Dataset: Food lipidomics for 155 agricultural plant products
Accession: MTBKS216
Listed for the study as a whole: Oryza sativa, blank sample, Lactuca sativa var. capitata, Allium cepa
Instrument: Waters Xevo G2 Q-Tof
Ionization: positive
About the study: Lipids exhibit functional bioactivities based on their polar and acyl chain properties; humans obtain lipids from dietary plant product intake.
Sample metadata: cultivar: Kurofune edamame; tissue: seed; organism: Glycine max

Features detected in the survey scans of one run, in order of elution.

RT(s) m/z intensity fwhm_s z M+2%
40 241.1345 7.4e2 3 - -
40 251.1260 6.4e2 2 - -
40 271.1914 5.8e2 6 - -
40 213.1122 1.2e3 10 - -
40 276.1474 8.1e2 1 - -
40 228.1296 5.8e2 1 - -
41 211.0961 9.3e2 9 - -
41 205.0845 7.9e2 2 - -
41 109.1022 6.4e2 7 - -
41 182.1879 5.5e2 1 - -
41 269.2405 1.2e3 1 - -
41 304.1759 7.7e2 5 - -
41 272.1482 5.6e2 2 - -
41 274.1703 1.1e3 1 - -
41 244.1529 1.0e3 5 - -
41 246.1693 9.9e2 4 - -
41 229.1407 9.7e2 2 - -
41 262.1638 8.0e2 3 - -
41 269.2470 6.6e2 5 - -
42 237.1834 8.3e2 3 - -
42 195.1028 6.9e2 8 - -
42 237.1443 6.7e2 1 - -
42 251.1305 5.8e2 2 - -
42 243.1182 8.0e2 4 - -
42 185.0803 7.9e2 10 - -
42 229.1066 7.1e2 1 - -
42 231.1593 5.4e2 2 - -
42 225.1490 1.0e3 2 - -
42 220.1558 6.4e2 2 - -
42 318.1896 6.0e2 2 - -
42 288.1862 6.4e2 2 - -
42 279.1978 6.2e2 1 - -
43 255.1616 1.3e3 4 - -
43 190.9582 1.2e3 4 - -
43 139.0748 7.3e2 7 - -
43 231.1621 7.2e2 1 - -
43 260.1510 1.5e3 4 - -
43 167.1064 1.2e3 5 - -
43 183.1368 7.6e2 2 - -
43 113.0583 7.4e2 2 - -
43 257.2143 6.2e2 2 - -
43 115.0765 6.5e2 5 - -
43 181.0849 6.7e2 2 - -
44 269.1394 8.2e2 6 - -
44 391.2784 7.6e2 3 - -
44 197.1476 7.5e2 2 - -
44 173.1244 5.7e2 3 - -
44 288.2884 8.0e2 4 - -
44 183.1026 2.0e3 21 - -
44 201.1120 1.2e3 8 - -
44 245.1395 1.2e3 2 - -
44 255.1940 7.4e2 3 - -
44 185.0859 6.9e2 2 - -
44 271.1520 6.4e2 3 - -
44 223.1292 6.4e2 2 - -
44 239.1297 1.1e3 5 - -
44 272.1493 8.4e2 3 - -
44 195.1406 6.6e2 3 - -
44 276.1474 6.1e2 2 - -
44 239.1631 6.0e2 5 - -
44 229.1100 5.9e2 2 - -
45 190.9574 1.3e3 4 - -
45 246.1737 1.1e3 2 - -
45 256.1604 8.7e2 2 - -
45 283.1529 7.1e2 4 - -
45 258.1673 1.0e3 2 - -
45 103.9542 9.1e2 2 - -
45 304.1714 5.6e2 2 - -
45 255.1579 1.0e3 2 - -
45 258.1247 6.7e2 2 - -
45 130.1575 5.5e2 3 - -
45 231.1598 5.5e2 2 - -
46 143.0732 7.0e2 2 - -
46 237.1820 9.3e2 2 - -
46 215.1347 5.8e2 3 - -
46 229.1491 1.4e3 3 - -
46 171.1489 1.3e3 18 - -
46 288.1805 1.0e3 9 1 -
46 127.0753 8.0e2 4 - -
46 313.2413 7.3e2 2 - -
46 302.1953 7.0e2 8 - -
46 213.1134 1.3e3 3 - -
46 201.1139 9.0e2 7 - -
47 251.1853 1.2e3 3 - -
47 193.1248 1.1e3 1 - -
47 246.1394 8.5e2 2 - -
47 197.1187 1.1e3 15 - -
47 241.1411 9.1e2 4 - -
47 213.1453 7.8e2 1 - -
47 269.1390 7.3e2 2 - -
47 237.1546 6.1e2 3 - -
47 223.1663 5.7e2 3 - -
47 179.1088 9.6e2 7 - -
47 225.1122 9.1e2 2 - -
47 223.1377 7.3e2 3 - -
47 391.2841 6.8e2 2 - -
47 255.1984 6.6e2 2 - -
47 257.1454 6.3e2 3 - -
47 262.1688 9.9e2 2 - -
47 269.2501 8.9e2 9 - -
47 137.0985 7.0e2 7 - -
48 239.1272 1.0e3 2 - -
48 246.1658 9.0e2 3 - -
48 271.1545 9.7e2 5 - -
48 241.1447 9.3e2 5 - -
48 269.1790 7.4e2 9 - -
48 256.2259 5.5e2 2 - -
48 157.0872 1.2e3 30 - -
48 253.1452 1.1e3 2 - -
48 165.0915 6.7e2 3 - -
49 171.1011 1.6e3 3 - -
49 244.1573 9.0e2 6 - -
49 246.1765 8.9e2 2 - -
49 129.1025 7.4e2 4 - -
49 199.1710 7.2e2 6 - -
49 295.1493 6.1e2 2 - -
49 218.1400 5.5e2 10 - -
49 260.1480 1.1e3 3 - -
49 269.1361 9.6e2 2 - -
49 111.0826 8.7e2 3 - -
49 302.2009 8.3e2 2 - -
49 267.1579 7.1e2 2 - -
49 262.1628 1.3e3 3 - -
49 195.1406 1.1e3 3 - -
49 269.1743 1.4e3 1 - -
49 313.2368 9.1e2 1 - -
49 115.0736 6.2e2 4 - -
49 199.1359 5.8e2 2 - -
50 209.1174 1.5e3 3 - -
50 205.0876 1.2e3 6 - -
50 115.0771 1.1e3 6 - -
50 274.1655 7.9e2 5 - -
50 288.2886 7.9e2 4 - -
50 251.1866 8.5e2 3 - -
50 229.1009 6.7e2 2 - -
50 130.1621 6.6e2 5 - -
50 181.0859 6.3e2 2 - -
50 280.1630 6.0e2 4 - -
50 129.0984 5.8e2 3 - -
50 187.0980 7.4e2 12 - -
50 251.1655 7.3e2 4 - -
50 213.1514 7.0e2 2 - -
50 290.1621 6.1e2 1 - -
50 129.1302 6.0e2 2 - -
50 246.1694 9.2e2 6 - -
50 175.0954 7.5e2 2 - -
50 215.1270 7.1e2 4 - -
50 151.0803 6.8e2 1 - -
51 169.1231 8.6e2 7 - -
51 241.1402 7.2e2 3 - -
51 225.1467 6.7e2 3 - -
51 239.1664 6.4e2 2 - -
51 157.0899 6.0e2 2 - -
51 153.0892 1.1e3 4 - -
51 181.0917 7.5e2 2 - -
51 255.1980 6.2e2 3 - -
51 255.1599 1.4e3 5 - -
51 119.0861 8.5e2 3 - -
51 262.1696 7.4e2 3 - -
51 391.2834 6.3e2 3 - -
51 170.1298 1.7e3 9 - -
51 229.1448 1.6e3 7 - -
51 213.1471 8.3e2 7 - -
51 245.1383 7.7e2 5 - -
51 137.0951 6.2e2 4 - -
52 239.1277 1.1e3 2 - -
52 167.1076 1.1e3 20 - -
52 155.0699 8.4e2 4 - -
52 139.0507 1.0e3 6 - -
52 285.1685 8.5e2 2 - -
52 111.0837 7.6e2 1 - -
52 181.1247 6.1e2 8 - -
52 199.1771 6.2e2 3 - -
52 253.1803 1.0e3 9 - -
52 139.0765 6.4e2 8 - -
52 267.1198 6.1e2 4 - -
52 205.0689 5.9e2 1 - -
52 223.1321 5.8e2 6 - -
52 187.0969 5.8e2 3 - -
53 205.0893 1.4e3 2 - -
53 197.1177 1.2e3 4 - -
53 185.1183 1.1e3 12 - -
53 253.1394 1.1e3 3 - -
53 213.1194 8.0e2 2 - -
53 119.0903 7.7e2 5 - -
53 262.1666 7.3e2 4 - -
53 181.0869 6.7e2 5 - -
53 195.1283 6.5e2 2 - -
53 167.0697 6.2e2 3 - -
53 215.1296 5.6e2 7 - -
53 155.1071 1.4e3 29 - -
53 237.1814 9.5e2 3 - -
53 137.0981 7.8e2 2 - -
53 135.1190 9.6e2 1 - -
53 211.1719 5.8e2 1 - -
54 255.1610 1.3e3 2 - -
54 288.2855 6.3e2 2 - -
54 190.9575 9.1e2 2 - -
54 199.1349 6.2e2 4 - -
54 185.0810 5.4e2 5 - -
54 255.1570 1.3e3 4 1 -
54 213.1118 1.2e3 2 - -
54 302.1978 6.2e2 1 - -
54 129.0924 6.0e2 2 - -
55 204.1243 1.2e3 2 - -
55 260.1518 1.1e3 3 - -
55 288.1783 9.1e2 4 - -
55 237.1865 5.4e2 4 - -
55 123.0812 1.5e3 24 - -
55 139.0755 8.9e2 2 - -
55 187.0959 8.8e2 4 - -
55 113.0604 7.3e2 3 - -
55 153.1297 7.2e2 2 - -
55 199.1721 7.1e2 4 - -
55 304.1708 6.2e2 5 - -
55 153.0924 1.0e3 10 - -
55 269.1378 1.0e3 2 - -
55 211.0997 1.0e3 4 - -
55 227.1983 9.8e2 3 - -
55 245.1320 6.6e2 3 - -
56 125.0996 9.8e2 1 - -
56 272.1503 6.6e2 4 - -
56 225.1489 6.3e2 3 - -
56 256.1631 5.9e2 3 - -
56 205.0925 9.9e2 1 - -
56 213.1509 8.9e2 7 - -
56 295.1849 8.3e2 2 - -
56 269.2142 6.2e2 4 - -
56 246.1652 1.0e3 1 - -
56 239.1633 7.7e2 3 - -
56 300.1780 6.9e2 2 - -
56 243.1240 6.6e2 2 - -
56 127.0763 8.3e2 2 - -
57 255.1620 1.1e3 3 - -
57 274.1655 9.9e2 5 - -
57 195.1445 8.1e2 6 - -
57 269.1424 7.2e2 3 - -
57 143.0682 9.1e2 2 - -
57 283.1524 6.2e2 1 - -
57 251.1857 8.9e2 7 - -
57 245.1347 7.3e2 2 - -
57 304.1759 7.0e2 10 - -
57 139.0575 6.9e2 1 - -
57 213.1109 1.1e3 2 - -
57 185.0846 6.8e2 6 - -
57 135.1064 6.1e2 2 - -
57 199.1712 5.8e2 2 - -
58 243.1307 1.1e3 2 - -
58 253.1772 8.3e2 4 - -
58 295.1884 5.7e2 3 - -
58 271.1899 5.5e2 2 - -
58 241.1439 8.8e2 7 - -
58 139.0759 8.5e2 6 - -
58 316.1777 7.9e2 2 - -
58 211.1013 7.5e2 1 - -
58 225.1530 7.0e2 1 - -
58 214.1186 6.0e2 2 - -
58 239.1307 1.2e3 7 - -
58 205.0902 1.1e3 4 - -
58 201.1138 9.5e2 8 - -
58 316.2044 6.1e2 1 - -
59 146.9846 1.5e3 3 - -
59 313.1995 7.4e2 2 - -
59 271.1935 5.9e2 3 - -
59 109.0674 5.7e2 5 - -
59 209.1189 1.1e3 13 - -
59 151.0974 9.8e2 2 - -
59 129.1034 8.2e2 11 - -
59 318.1927 7.7e2 6 - -
59 260.1525 1.2e3 2 - -
59 171.1502 1.0e3 6 - -
59 241.1455 9.1e2 4 - -
59 269.1385 8.9e2 2 - -
59 244.1479 7.7e2 2 - -
59 267.2359 6.9e2 1 - -
59 149.9323 1.9e3 23 - -
59 246.1708 1.1e3 4 - -
59 245.1445 1.1e3 5 - -
59 171.1541 8.5e2 3 - -
59 229.1835 6.5e2 2 - -
59 193.1241 6.5e2 2 - -
59 215.1253 5.9e2 2 - -
59 199.1772 5.4e2 2 - -
60 171.1031 1.4e3 1 - -
60 391.2821 1.1e3 4 - -
60 225.1136 9.0e2 4 - -
60 113.0615 8.2e2 2 - -
60 213.1453 7.5e2 4 - -
60 297.2358 6.2e2 3 - -
60 311.2916 6.1e2 6 - -
60 244.1585 1.1e3 3 - -
60 269.2464 1.0e3 2 - -
60 267.1542 9.3e2 8 - -
60 195.1029 8.3e2 3 - -
60 234.1343 5.8e2 6 - -
61 229.1451 1.6e3 8 - -
61 146.9803 1.3e3 13 - -
61 253.1439 1.2e3 6 - -
61 115.0795 8.3e2 3 - -
61 187.0939 6.0e2 3 - -
61 255.1222 5.4e2 5 - -
61 239.1269 1.1e3 10 - -
61 271.1497 7.8e2 2 - -
61 281.1374 7.2e2 2 - -
61 294.2047 2.0e3 2 - -
61 190.9600 1.1e3 11 - -
61 276.1461 1.1e3 2 - -
61 244.1519 9.7e2 5 - -
61 193.1208 9.7e2 4 - -
61 129.0991 6.8e2 3 - -
61 125.0947 6.2e2 3 - -
61 218.1371 5.7e2 5 - -
62 170.1274 1.5e3 9 - -
62 195.1401 9.5e2 4 - -
62 225.1047 8.4e2 1 - -
62 319.1994 7.9e2 3 - -
62 318.1391 6.2e2 2 - -
62 171.1458 1.3e3 2 - -
62 253.1411 9.8e2 5 - -
62 288.1804 9.3e2 1 - -
62 235.1338 9.1e2 2 - -
62 251.1227 7.7e2 3 - -
62 215.1294 6.8e2 3 - -
62 199.0924 6.5e2 3 - -
62 121.1011 5.5e2 5 - -
62 228.1947 1.4e3 5 - -
62 241.1401 9.9e2 4 - -
62 251.1816 9.6e2 4 - -
62 195.1261 8.3e2 3 - -
62 199.1672 6.7e2 2 - -
62 229.1422 1.4e3 3 - -
62 223.1307 9.8e2 7 - -
62 221.1161 6.9e2 7 - -
62 239.1562 6.7e2 1 - -
62 214.1137 6.3e2 1 - -
63 171.0998 9.3e2 3 - -
63 227.0862 6.8e2 2 - -
63 195.0978 6.7e2 2 - -
63 295.1917 6.6e2 4 - -
63 311.1809 5.6e2 2 - -
63 181.1190 6.0e2 2 - -
63 269.1387 8.4e2 2 - -
63 209.1163 1.2e3 6 - -
63 185.0794 8.3e2 6 - -
63 181.0850 5.8e2 6 - -
64 482.4076 5.6e2 1 - -
64 255.1599 1.2e3 8 - -
64 137.0951 1.1e3 5 - -
64 271.1527 1.0e3 2 - -
64 227.1982 9.2e2 7 - -
64 274.1649 8.6e2 5 - -
64 171.1026 8.4e2 3 - -
64 127.0741 6.7e2 2 - -
64 130.1579 6.6e2 1 - -
64 244.1552 7.6e2 3 - -
64 294.2068 1.1e3 3 - -
64 215.1252 7.2e2 4 - -
64 139.0439 6.9e2 2 - -
64 225.1487 6.4e2 11 - -
64 265.2157 6.3e2 8 - -
65 183.1011 1.9e3 11 - -
65 165.0901 7.8e2 5 - -
65 218.1394 6.1e2 3 - -
65 119.0893 1.0e3 10 - -
65 167.0697 7.0e2 1 - -
65 277.1790 6.5e2 6 - -
65 271.1849 5.6e2 5 - -
66 262.1645 8.9e2 2 - -
66 253.1457 8.4e2 3 - -
66 101.0611 7.5e2 2 - -
66 251.1663 6.1e2 2 - -
66 193.1238 9.5e2 3 - -
66 211.0959 8.5e2 2 - -
66 197.1540 8.2e2 12 - -
66 294.2086 5.6e2 3 - -
66 242.1384 7.8e2 3 - -
66 288.1810 1.1e3 2 - -
66 167.1111 6.8e2 2 - -
66 197.1505 6.1e2 2 - -
67 269.2477 1.1e3 5 - -
67 311.2943 1.0e3 9 - -
67 217.1038 5.6e2 9 - -
67 211.1332 2.1e3 30 - -
67 141.0905 9.3e2 3 - -
67 163.1086 7.1e2 2 - -
67 255.1930 6.3e2 2 - -
67 211.1666 6.2e2 2 - -
67 378.2098 6.0e2 4 - -
67 155.0702 5.5e2 3 - -
67 155.1045 1.2e3 3 - -
67 243.1210 8.1e2 2 - -
67 285.1751 7.0e2 3 - -
67 288.2528 6.6e2 5 - -
67 209.0798 5.9e2 4 - -
67 237.1837 7.2e2 2 - -
67 151.0963 6.7e2 6 - -
67 304.1771 6.6e2 4 - -
67 181.1211 5.7e2 5 - -
68 213.1128 1.2e3 3 - -
68 225.1125 1.1e3 4 - -
